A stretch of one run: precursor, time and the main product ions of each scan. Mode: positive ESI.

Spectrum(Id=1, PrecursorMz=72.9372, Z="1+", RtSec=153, peak_list=[(55.0547, 100), (55.9348, 14), (56.0579, 6), (57.0577, 23), (72.9373, 99)])

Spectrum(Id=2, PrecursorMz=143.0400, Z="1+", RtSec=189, peak_list=[(56.9652, 6), (70.0128, 9), (78.9972, 4), (79.0180, 51), (84.9597, 98), (88.0231, 30), (97.0076, 18), (102.0129, 7), (102.9702, 20), (120.0235, 100), (120.9807, 7)])

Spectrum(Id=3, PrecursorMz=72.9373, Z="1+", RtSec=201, peak_list=[(55.0547, 100), (55.9348, 6), (56.0580, 7), (57.0577, 29), (61.0108, 4), (72.9373, 31)])

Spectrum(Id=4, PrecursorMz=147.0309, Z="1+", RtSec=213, peak_list=[(64.9275, 13), (88.9525, 17), (97.0076, 44), (105.9540, 11), (120.0232, 19), (122.0193, 31), (123.0225, 10), (123.9643, 76), (124.0147, 100), (128.9506, 30), (130.0080, 12), (142.0254, 12)])

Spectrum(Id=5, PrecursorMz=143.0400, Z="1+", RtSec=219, peak_list=[(56.9652, 6), (70.0128, 10), (78.9972, 5), (79.0180, 65), (84.9597, 77), (88.0231, 34), (97.0075, 20), (102.0130, 8), (102.9702, 14), (120.0235, 100), (120.9807, 6)])

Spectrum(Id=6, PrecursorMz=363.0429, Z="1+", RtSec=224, peak_list=[(198.0545, 5), (208.0390, 24), (226.0497, 13), (232.9277, 5), (323.0556, 12), (335.0483, 27), (353.0592, 100), (354.0626, 6), (363.0441, 40)])

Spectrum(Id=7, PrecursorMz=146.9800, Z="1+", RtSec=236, peak_list=[(64.9276, 13), (88.9525, 17), (97.0075, 25), (105.9537, 4), (120.0234, 9), (122.0192, 33), (123.0227, 19), (123.9643, 76), (124.0148, 100), (128.9507, 16), (130.0080, 7), (142.0255, 9), (146.9799, 6)])

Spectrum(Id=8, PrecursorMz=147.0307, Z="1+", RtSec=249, peak_list=[(64.9275, 9), (88.9525, 14), (97.0074, 22), (105.9537, 6), (120.0235, 11), (122.0191, 27), (123.0230, 13), (123.9642, 60), (124.0147, 100), (128.9505, 9), (130.0078, 7), (142.0250, 11), (147.0308, 7)])

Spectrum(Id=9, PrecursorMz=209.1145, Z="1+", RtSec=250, peak_list=[(84.9597, 100), (85.9629, 9), (102.9701, 18), (120.9806, 7), (125.9862, 13), (126.9896, 4), (143.9967, 30), (145.0002, 9), (209.1146, 48)])

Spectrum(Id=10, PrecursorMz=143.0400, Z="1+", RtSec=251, peak_list=[(56.9652, 5), (60.9580, 5), (70.0128, 7), (79.0179, 39), (84.9597, 52), (88.0231, 24), (97.0075, 20), (102.0129, 7), (102.9701, 10), (120.0234, 100), (120.9805, 4)])

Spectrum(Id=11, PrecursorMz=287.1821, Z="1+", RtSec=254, peak_list=[(84.9594, 3), (102.9384, 2), (120.8922, 3), (179.9392, 3), (191.7760, 3), (194.9044, 4), (196.1917, 2), (222.8994, 13), (240.9098, 19), (265.2323, 2), (287.1822, 100)])

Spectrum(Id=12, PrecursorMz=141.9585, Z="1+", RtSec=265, peak_list=[(56.9652, 8), (60.9580, 6), (70.0127, 16), (72.9372, 7), (79.0179, 100), (88.0231, 52), (97.0074, 11), (100.0242, 5), (102.0127, 4), (113.9635, 8), (118.9677, 8), (120.0234, 58)])

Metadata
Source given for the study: food fermentation metagenome
Mass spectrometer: Q Exactive
Preparation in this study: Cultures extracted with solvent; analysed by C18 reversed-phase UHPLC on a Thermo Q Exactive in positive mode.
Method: C18 RP-UHPLC positive, Q Exactive
Dataset: cheese cultures - Jan 2018
Tags: cheese, bacteria, fungi, untargeted
